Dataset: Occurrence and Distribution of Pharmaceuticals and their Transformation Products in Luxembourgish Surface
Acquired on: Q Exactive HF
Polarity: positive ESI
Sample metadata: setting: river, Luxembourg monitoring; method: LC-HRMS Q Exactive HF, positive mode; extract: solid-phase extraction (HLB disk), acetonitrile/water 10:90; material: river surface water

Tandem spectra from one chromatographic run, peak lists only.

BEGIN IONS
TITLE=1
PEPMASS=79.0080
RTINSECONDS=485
63.998 100
61.011 34
62.019 8
62.990 3
END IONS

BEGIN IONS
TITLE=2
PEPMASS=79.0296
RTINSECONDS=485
63.998 100
61.011 34
62.019 8
62.990 4
END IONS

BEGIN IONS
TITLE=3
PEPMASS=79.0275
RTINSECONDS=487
63.998 100
61.011 35
62.019 9
62.990 4
END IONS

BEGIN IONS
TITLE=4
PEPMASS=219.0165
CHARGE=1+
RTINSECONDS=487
159.013 100
144.998 28
219.017 11
130.982 8
173.029 4
141.001 3
END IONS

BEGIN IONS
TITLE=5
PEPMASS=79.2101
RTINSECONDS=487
63.998 100
61.011 34
62.019 8
62.990 4
END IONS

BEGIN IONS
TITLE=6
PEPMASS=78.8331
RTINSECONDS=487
63.998 100
61.011 34
62.019 9
62.990 4
END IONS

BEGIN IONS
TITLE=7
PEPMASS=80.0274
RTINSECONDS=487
80.025 100
63.998 36
65.001 31
64.997 24
62.014 22
62.010 8
63.022 5
63.018 2
53.039 2
END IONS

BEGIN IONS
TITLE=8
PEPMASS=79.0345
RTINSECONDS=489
63.998 100
61.011 34
62.019 8
62.990 4
END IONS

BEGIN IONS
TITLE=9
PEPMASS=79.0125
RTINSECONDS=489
63.998 100
61.011 34
62.019 8
62.990 4
END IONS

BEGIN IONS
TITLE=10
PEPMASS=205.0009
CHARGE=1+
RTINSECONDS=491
190.986 100
144.998 62
130.982 43
205.001 18
61.011 15
176.970 13
116.966 7
159.013 5
162.954 4
187.087 4
END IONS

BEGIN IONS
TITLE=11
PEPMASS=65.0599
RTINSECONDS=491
55.512 100
50.623 89
END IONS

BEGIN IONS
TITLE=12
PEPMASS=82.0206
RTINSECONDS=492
82.021 100
65.994 34
66.997 28
64.010 21
65.018 5
80.058 2
64.986 1
END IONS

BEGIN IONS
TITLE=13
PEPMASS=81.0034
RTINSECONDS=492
65.994 100
63.007 36
64.014 9
64.986 4
END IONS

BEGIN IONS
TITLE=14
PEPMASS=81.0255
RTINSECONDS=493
65.994 100
63.007 36
64.015 9
64.986 3
END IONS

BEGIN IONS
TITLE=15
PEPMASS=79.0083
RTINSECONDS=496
63.998 100
61.011 34
62.019 8
62.990 4
END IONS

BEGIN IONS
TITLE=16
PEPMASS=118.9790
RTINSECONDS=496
91.054 100
104.964 12
90.948 10
72.937 5
56.942 4
END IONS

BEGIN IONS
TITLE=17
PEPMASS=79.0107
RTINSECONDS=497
63.998 100
61.011 34
62.019 9
62.990 4
END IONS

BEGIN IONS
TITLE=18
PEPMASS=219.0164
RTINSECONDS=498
159.013 100
144.998 28
219.017 11
130.982 7
173.029 4
61.011 3
END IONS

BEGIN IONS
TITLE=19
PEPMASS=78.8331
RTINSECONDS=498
63.998 100
61.011 34
62.019 8
62.990 4
END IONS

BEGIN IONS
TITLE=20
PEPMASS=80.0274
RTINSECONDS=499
80.025 100
63.998 36
65.001 31
64.997 25
62.014 23
62.010 8
63.022 5
63.018 2
53.039 2
END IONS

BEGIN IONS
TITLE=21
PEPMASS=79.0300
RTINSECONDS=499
63.998 100
61.011 34
62.019 9
62.990 4
END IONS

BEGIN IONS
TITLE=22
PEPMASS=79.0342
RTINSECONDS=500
63.998 100
61.011 34
62.019 8
62.990 4
END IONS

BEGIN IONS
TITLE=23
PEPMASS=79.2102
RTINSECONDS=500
63.998 100
61.011 34
62.019 8
62.990 4
END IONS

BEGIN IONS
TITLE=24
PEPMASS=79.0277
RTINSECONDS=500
63.998 100
61.011 34
62.019 9
62.990 3
END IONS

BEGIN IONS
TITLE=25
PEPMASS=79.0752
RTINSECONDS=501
63.998 100
61.011 34
62.019 8
62.990 4
END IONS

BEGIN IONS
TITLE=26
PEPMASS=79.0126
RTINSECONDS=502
63.998 100
61.011 34
62.019 9
62.990 3
END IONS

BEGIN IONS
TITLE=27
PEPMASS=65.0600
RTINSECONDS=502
51.369 100
50.443 87
54.082 82
END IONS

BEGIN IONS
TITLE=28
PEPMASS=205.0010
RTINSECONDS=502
190.986 100
144.998 60
130.982 40
205.001 18
61.011 14
176.970 11
116.966 6
187.087 5
159.014 5
162.954 4
END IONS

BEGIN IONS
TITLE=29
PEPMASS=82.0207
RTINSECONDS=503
82.021 100
65.994 31
66.997 26
64.010 20
65.018 4
80.058 2
64.986 1
END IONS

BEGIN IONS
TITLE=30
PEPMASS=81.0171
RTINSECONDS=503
81.017 100
65.994 61
63.007 22
64.014 5
64.986 2
END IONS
